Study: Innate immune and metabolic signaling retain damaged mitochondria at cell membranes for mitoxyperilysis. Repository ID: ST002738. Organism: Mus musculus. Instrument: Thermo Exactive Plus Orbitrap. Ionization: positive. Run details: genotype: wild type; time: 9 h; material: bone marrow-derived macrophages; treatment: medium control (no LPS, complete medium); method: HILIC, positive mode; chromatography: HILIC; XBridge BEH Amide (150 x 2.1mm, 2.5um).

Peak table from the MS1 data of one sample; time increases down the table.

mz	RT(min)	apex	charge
864.4420	15.16	6.1e5	-
752.5190	15.16	6.0e5	-
349.8858	15.16	5.9e5	-
890.4840	15.16	5.7e5	-
694.5610	15.16	5.5e5	-
636.6032	15.16	5.4e5	-
233.9690	15.16	5.4e5	-
862.4450	15.16	5.2e5	-
185.1808	15.16	5.1e5	-
98.5120	15.16	5.0e5	-
440.7244	15.16	4.8e5	-
866.4390	15.16	4.7e5	-
407.8444	15.16	4.1e5	-
742.5351	15.16	3.5e5	-
384.7630	15.16	3.3e5	-
520.6876	15.16	3.2e5	-
558.6384	15.16	2.2e5	-
770.5726	15.20	2.0e6	-
828.5318	15.20	1.5e6	-
206.8937	15.20	1.4e6	-
830.5291	15.20	1.4e6	-
774.5667	15.20	1.0e6	-
460.7315	15.20	1.0e6	-
313.9747	15.20	9.1e5	-
256.0163	15.20	8.1e5	-
826.5348	15.20	8.0e5	-
832.5262	15.20	8.0e5	-
402.7726	15.20	7.7e5	-
382.7660	15.20	5.8e5	-
324.8072	15.20	5.7e5	-
886.4901	15.20	5.5e5	-
264.8519	15.20	5.5e5	-
80.9289	15.20	3.9e5	-
266.8490	15.20	3.9e5	-
322.8103	15.20	3.4e5	-
884.4921	15.20	3.1e5	-
139.1229	15.20	2.9e5	-
578.6453	15.20	2.7e5	-
197.0007	15.20	2.5e5	-
558.7904	15.24	3.3e6	-
164.9479	15.24	2.7e6	-
700.7478	15.24	2.1e6	-
232.9350	15.24	1.5e6	-
306.9059	15.24	1.4e6	-
338.0190	15.24	1.2e6	-
257.1468	15.24	1.1e6	-
244.0788	15.24	9.3e5	-
430.8547	15.24	6.7e5	-
278.9533	15.24	6.3e5	-
155.9741	15.24	5.1e5	-
287.9806	15.24	4.5e5	-
195.9956	15.24	3.7e5	-
251.9804	15.24	3.0e5	-
172.9797	15.27	1.6e6	-
394.9436	15.27	1.6e6	-
135.0028	15.27	1.6e6	-
90.9766	15.27	1.3e6	-
388.9091	15.27	1.3e6	-
177.9908	15.27	6.1e5	-
209.0783	15.27	2.4e5	-
425.2137	15.31	1.9e6	-
299.0083	15.31	1.9e6	-
104.1069	15.31	1.7e6	-
777.9709	15.31	1.4e6	2
778.9695	15.31	1.4e6	-
193.1310	15.31	1.2e6	-
696.9672	15.31	1.0e6	-
440.0308	15.31	9.3e5	-
276.0246	15.31	8.4e5	-
442.3000	15.31	5.9e5	-
819.4745	15.31	5.4e5	-
463.0147	15.31	5.3e5	-
768.0411	15.31	5.1e5	-
113.1072	15.31	4.7e5	-
696.4701	15.31	4.5e5	-
341.9963	15.31	4.0e5	-
271.9724	15.31	3.6e5	-
208.1906	15.31	3.3e5	-
301.1402	15.31	2.5e5	-
707.9907	15.35	2.6e6	1
666.9901	15.35	2.3e6	-
582.9941	15.35	2.2e6	1
664.9969	15.35	1.9e6	1
625.9883	15.35	1.9e6	-
746.9995	15.35	1.7e6	-
604.0369	15.35	1.6e6	-
831.4971	15.35	1.5e6	-
872.4976	15.35	1.5e6	-
522.0343	15.35	1.3e6	-
829.0020	15.35	1.3e6	1
708.4926	15.35	1.0e6	2
859.9741	15.35	9.3e5	-
686.0381	15.35	8.3e5	-
667.4917	15.35	6.2e5	1
545.0182	15.35	5.6e5	-
360.9561	15.35	5.0e5	-
64.0159	15.35	4.6e5	-
340.0710	15.35	4.2e5	-
524.9628	15.35	4.1e5	-
737.4719	15.35	3.8e5	-
627.0197	15.35	3.6e5	-
284.9930	15.35	3.3e5	-
700.9830	15.35	3.2e5	-
186.9278	15.35	2.6e5	-
581.9864	15.35	2.5e5	-
179.0678	15.35	2.2e5	-
90.6390	15.35	2.2e5	-
365.1925	15.38	1.8e6	-
188.9994	15.38	1.8e6	-
336.9851	15.38	1.7e6	-
790.4953	15.38	1.5e6	2
176.0658	15.38	6.9e5	-
269.1157	15.38	6.4e5	-
284.9715	15.38	5.6e5	-
393.2967	15.38	5.4e5	-
213.1459	15.38	4.5e5	-
389.0398	15.38	4.0e5	-
269.0456	15.38	3.1e5	-
226.9875	15.38	2.8e5	-
146.0188	15.42	1.4e6	-
795.0074	15.42	6.7e5	2
600.0177	15.42	6.3e5	-
156.0420	15.42	2.9e5	-
187.0625	15.42	2.8e5	-
84.1235	15.42	2.3e5	-
588.0052	15.42	2.2e5	-
204.1229	15.46	3.2e6	1
843.5179	15.46	3.2e6	1
167.0314	15.46	2.9e6	1
884.5200	15.46	2.8e6	1
761.5153	15.46	2.6e6	-
720.5146	15.46	2.0e6	-
472.1137	15.46	1.8e6	1
638.0107	15.46	1.7e6	-
390.1103	15.46	1.3e6	-
269.1134	15.46	7.7e5	-
836.0082	15.46	7.5e5	-
636.1192	15.46	6.3e5	-
846.0247	15.46	5.1e5	-
272.0054	15.46	5.1e5	-
754.0058	15.46	4.2e5	-
877.5115	15.46	3.6e5	-
253.9738	15.46	2.5e5	-
506.0030	15.46	2.3e5	-
679.5130	15.50	1.3e6	-
554.1161	15.50	8.9e5	-
365.1651	15.50	5.0e5	-
91.6217	15.50	4.6e5	-
207.0990	15.50	3.0e5	-
269.0432	15.50	2.8e5	-
543.9833	15.50	2.8e5	-
830.5452	15.54	1.8e6	2
871.5453	15.54	1.7e6	-
748.5411	15.54	1.3e6	-
789.5426	15.54	1.2e6	-
707.5398	15.54	8.9e5	-
181.0834	15.54	3.6e5	-
606.9656	15.54	3.0e5	-
223.0938	15.54	2.8e5	-
188.1223	15.54	2.7e5	-
413.2657	15.54	2.4e5	-
383.1133	15.57	3.2e6	-
248.0264	15.57	1.5e6	-
629.1215	15.57	1.4e6	-
547.1201	15.57	1.3e6	-
465.1164	15.57	9.5e5	-
740.0432	15.57	9.0e5	-
301.1103	15.57	8.3e5	-
118.0862	15.57	7.7e5	-
750.5278	15.57	6.7e5	-
666.5402	15.57	6.1e5	-
872.0473	15.57	6.1e5	-
711.1240	15.57	6.1e5	-
793.1269	15.57	6.1e5	-
832.5320	15.57	5.2e5	-
790.0445	15.57	5.1e5	-
302.0111	15.57	5.1e5	-
709.5277	15.57	4.9e5	-
800.0637	15.57	4.8e5	-
312.0400	15.57	4.6e5	-
268.8836	15.57	4.5e5	-
284.1464	15.57	4.2e5	-
630.0222	15.57	4.0e5	-
384.0140	15.57	4.0e5	-
466.0173	15.57	3.9e5	-
668.5273	15.57	3.3e5	-
256.0088	15.57	3.0e5	-
308.0474	15.61	2.5e6	-
494.0359	15.61	1.8e6	1
472.0536	15.61	1.8e6	-
636.0590	15.61	1.7e6	-
753.0107	15.61	1.2e6	-
822.0436	15.61	1.1e6	-
883.0656	15.61	1.1e6	1
554.0560	15.61	1.0e6	-
412.0324	15.61	8.0e5	-
658.0411	15.61	7.5e5	-
718.0612	15.61	6.7e5	-
835.5143	15.61	6.1e5	-
863.0407	15.61	5.9e5	-
